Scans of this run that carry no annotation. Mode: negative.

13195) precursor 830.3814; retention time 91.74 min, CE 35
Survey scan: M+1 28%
mass/charge	norm. int.
813.837	12
812.356	100
811.497	29
794.559	10
793.639	15
786.688	9
784.732	25
776.227	21
772.861	8
768.529	24
750.370	9
740.675	17
737.748	16
701.637	13
689.738	9
676.780	8
675.520	8
664.538	7
644.125	18
633.186	19
628.481	8
615.474	16
608.440	7
598.454	9
571.954	8
570.762	10
565.468	8
518.455	20
511.232	8
499.031	9
476.318	16
444.307	21
440.542	8
391.124	16
328.325	11
262.002	12

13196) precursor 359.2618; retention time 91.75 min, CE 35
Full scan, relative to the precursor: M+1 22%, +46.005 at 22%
mass/charge	norm. int.
341.318	100

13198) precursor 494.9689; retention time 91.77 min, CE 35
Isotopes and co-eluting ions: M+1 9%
mass/charge	norm. int.
431.015	100

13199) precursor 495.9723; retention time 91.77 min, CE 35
mass/charge	norm. int.
432.092	100
431.023	11

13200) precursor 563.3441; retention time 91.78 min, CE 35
mass/charge	norm. int.
545.362	6
517.160	47
443.191	5
431.365	9
311.029	4
281.234	30
270.264	5
269.081	100

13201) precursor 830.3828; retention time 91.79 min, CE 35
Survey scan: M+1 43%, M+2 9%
mass/charge	norm. int.
815.295	23
813.237	20
812.626	100
811.162	27
794.532	60
786.651	40
783.887	33
776.605	24
775.270	15
758.433	13
750.518	22
738.671	19
732.723	41
704.270	29
684.186	28
679.629	17
676.254	45
623.528	28
615.867	14
593.309	13
588.039	13
581.371	19
575.398	47
574.389	28
572.150	19
535.484	13
520.450	19
517.696	34
516.230	17
502.116	28
494.294	44
476.232	65
451.315	31
428.495	27
330.275	54
326.390	23

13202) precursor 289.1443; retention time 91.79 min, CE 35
mass/charge	norm. int.
271.265	11
261.170	24
219.216	25
136.941	100
109.079	4

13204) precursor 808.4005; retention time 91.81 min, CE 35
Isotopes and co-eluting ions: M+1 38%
mass/charge	norm. int.
790.489	76
789.859	22
789.217	11
786.460	12
772.495	21
764.242	36
762.741	25
761.369	26
754.190	15
746.365	14
733.696	15
728.555	42
710.157	8
684.669	8
680.346	9
679.551	21
638.508	8
610.415	32
606.629	9
598.554	7
574.463	24
572.562	7
553.218	13
542.568	14
535.520	16
517.811	22
512.538	8
478.282	9
473.428	9
470.415	10
345.192	8
308.072	100
305.991	30
290.036	8
254.112	12
251.136	10

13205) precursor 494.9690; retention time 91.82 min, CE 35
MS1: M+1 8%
mass/charge	norm. int.
431.016	100

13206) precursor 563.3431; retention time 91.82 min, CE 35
mass/charge	norm. int.
517.200	60
443.230	6
431.284	19
311.061	5
270.117	6
269.015	100

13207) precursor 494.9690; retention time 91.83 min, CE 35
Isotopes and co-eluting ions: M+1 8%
mass/charge	norm. int.
432.055	100
431.088	94

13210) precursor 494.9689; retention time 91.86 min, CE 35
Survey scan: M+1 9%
mass/charge	norm. int.
431.027	100

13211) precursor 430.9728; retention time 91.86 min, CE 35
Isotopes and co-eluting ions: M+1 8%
mass/charge	norm. int.
412.403	6
399.297	8
281.032	100
269.091	7
231.072	10
169.048	88

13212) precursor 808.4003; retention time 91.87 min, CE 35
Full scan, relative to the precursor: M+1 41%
mass/charge	norm. int.
792.027	10
790.554	74
789.935	17
789.065	25
772.463	40
764.555	92
763.771	26
762.438	22
761.436	36
754.549	22
746.657	9
745.873	13
744.436	19
728.389	26
726.832	8
710.527	15
689.769	8
680.335	7
679.305	15
635.236	11
606.534	9
584.353	11
559.731	9
558.683	9
557.425	8
552.437	8
546.618	11
535.358	12
483.559	12
478.270	8
421.321	8
343.198	9
308.198	100
290.080	16
289.244	9
272.159	12

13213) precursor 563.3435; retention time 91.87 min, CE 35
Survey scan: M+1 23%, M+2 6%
mass/charge	norm. int.
545.419	5
517.173	65
431.226	17
311.134	4
281.282	31
270.176	5
269.036	100

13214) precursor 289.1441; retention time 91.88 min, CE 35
mass/charge	norm. int.
271.303	15
261.231	15
219.171	21
136.989	100
108.852	8

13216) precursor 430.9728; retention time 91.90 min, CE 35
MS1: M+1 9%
mass/charge	norm. int.
413.344	6
384.820	6
342.019	4
280.962	100
231.008	5
169.042	74

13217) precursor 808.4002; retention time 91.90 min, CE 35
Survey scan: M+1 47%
mass/charge	norm. int.
790.624	26
789.807	37
772.524	11
771.838	9
764.488	100
763.392	6
761.422	30
739.682	8
728.444	30
726.894	8
710.055	12
685.080	13
679.476	16
666.602	16
662.312	7
638.778	13
621.470	17
615.936	30
609.654	8
600.318	8
577.342	9
576.595	7
574.555	13
566.619	10
564.673	6
561.635	11
553.354	18
551.303	5
517.462	6
505.869	9
436.264	8
415.460	10
308.142	35
306.234	11
289.964	6
254.183	11

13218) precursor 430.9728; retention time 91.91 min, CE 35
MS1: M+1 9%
mass/charge	norm. int.
413.445	13
400.391	6
399.308	9
388.340	5
341.210	8
282.127	9
281.085	100
268.996	11
231.038	21
221.023	10
170.031	7
168.929	83

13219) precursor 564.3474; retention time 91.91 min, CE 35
mass/charge	norm. int.
549.301	5
546.126	7
537.401	5
528.808	5
519.684	8
518.223	100
517.285	14
508.528	4
504.373	70
468.218	14
448.159	10
443.364	5
432.335	22
281.290	21
279.892	5
270.147	60
269.175	57
253.245	8

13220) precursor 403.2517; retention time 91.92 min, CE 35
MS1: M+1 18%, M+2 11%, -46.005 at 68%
mass/charge	norm. int.
388.699	9
386.864	22
385.426	100
384.656	35
371.452	8
368.122	4
367.001	9
365.279	6
359.867	14
359.142	24
357.337	43
343.065	5
341.359	6
339.327	38
333.287	9
329.377	5
315.220	10
304.173	11
289.311	4
287.159	5
264.968	5
251.249	4
247.074	4
234.968	5
225.123	5
218.967	8
152.966	7
151.169	5
147.922	8
146.947	4
118.977	4

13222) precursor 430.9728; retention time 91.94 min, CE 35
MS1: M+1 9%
mass/charge	norm. int.
399.376	5
282.056	4
281.103	100
231.168	10
169.015	76

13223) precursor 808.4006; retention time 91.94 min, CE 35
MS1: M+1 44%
mass/charge	norm. int.
803.427	44
791.875	40
791.201	77
789.991	35
773.489	10
765.640	100
764.938	90
763.375	64
762.502	26
746.527	13
731.480	74
728.988	74
725.187	32
721.680	14
711.699	12
705.228	15
702.836	34
685.209	16
682.699	14
662.268	40
658.228	23
653.046	11
624.391	10
617.392	10
602.277	10
545.636	13
537.341	28
535.767	17
496.315	17
448.551	13
442.464	46
387.384	17
378.029	13
308.099	20
254.169	14
237.010	25

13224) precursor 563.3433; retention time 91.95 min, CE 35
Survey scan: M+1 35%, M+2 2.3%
mass/charge	norm. int.
546.032	8
518.152	100
504.416	26
484.579	5
432.140	14
311.152	5
271.100	5
270.111	49
269.092	27

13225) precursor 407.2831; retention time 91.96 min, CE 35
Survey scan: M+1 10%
mass/charge	norm. int.
389.345	100

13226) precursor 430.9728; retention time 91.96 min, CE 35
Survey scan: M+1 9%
mass/charge	norm. int.
413.483	23
403.469	6
400.316	7
399.298	19
395.333	14
387.329	22
385.240	11
381.268	12
355.173	7
346.960	6
343.834	4
341.374	10
339.404	14
325.323	7
314.279	9
302.269	6
288.210	18
283.147	19
282.147	31
281.059	100
270.144	13
269.257	19
257.131	7
248.269	9
236.861	6
230.989	34
220.935	5
219.084	19
193.063	8
170.058	22
169.056	98

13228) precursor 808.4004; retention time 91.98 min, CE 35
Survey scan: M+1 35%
mass/charge	norm. int.
791.455	23
790.647	51
780.057	22
777.575	16
773.587	23
766.475	39
765.559	32
764.725	30
763.012	33
731.320	48
729.614	83
728.469	23
721.270	14
711.582	22
677.202	14
667.804	16
644.329	15
629.626	41
624.552	13
586.434	14
571.149	15
542.894	16
536.925	23
533.432	24
527.110	20
525.186	24
505.347	15
499.792	28
495.856	29
478.490	13
461.305	33
418.281	21
399.967	16
308.141	100
290.118	31
264.242	17

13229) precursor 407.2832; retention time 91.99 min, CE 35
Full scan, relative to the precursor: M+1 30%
mass/charge	norm. int.
389.422	100
343.411	7

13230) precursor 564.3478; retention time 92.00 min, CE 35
mass/charge	norm. int.
546.752	15
528.562	8
518.177	100
504.382	22
432.992	5
432.177	7
270.100	37
269.085	52

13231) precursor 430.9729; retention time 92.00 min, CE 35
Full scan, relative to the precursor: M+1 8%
mass/charge	norm. int.
422.968	20
416.367	8
415.424	12
414.294	49
413.361	72
399.297	54
397.982	7
395.312	7
388.127	6
387.364	56
386.375	15
374.328	8
370.387	6
327.227	8
319.100	7
310.764	7
301.117	9
290.232	4
282.008	62
280.933	90
271.284	5
269.146	70
268.127	7
266.173	7
256.950	15
255.144	5
250.861	7
230.834	32
220.967	17
220.147	6
217.211	9
172.820	8
170.044	39
169.069	100
149.141	13
131.882	7

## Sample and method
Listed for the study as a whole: Petroselinum crispum, blank sample
Mass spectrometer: LTQ-FT (Thermo Fisher Scientific)
Run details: tissue: root; cultivar: Paramount; organism: Petroselinum crispum; treatment: cultivation shelf grown, 34S labeled
Study: LC-MS analysis of parsley
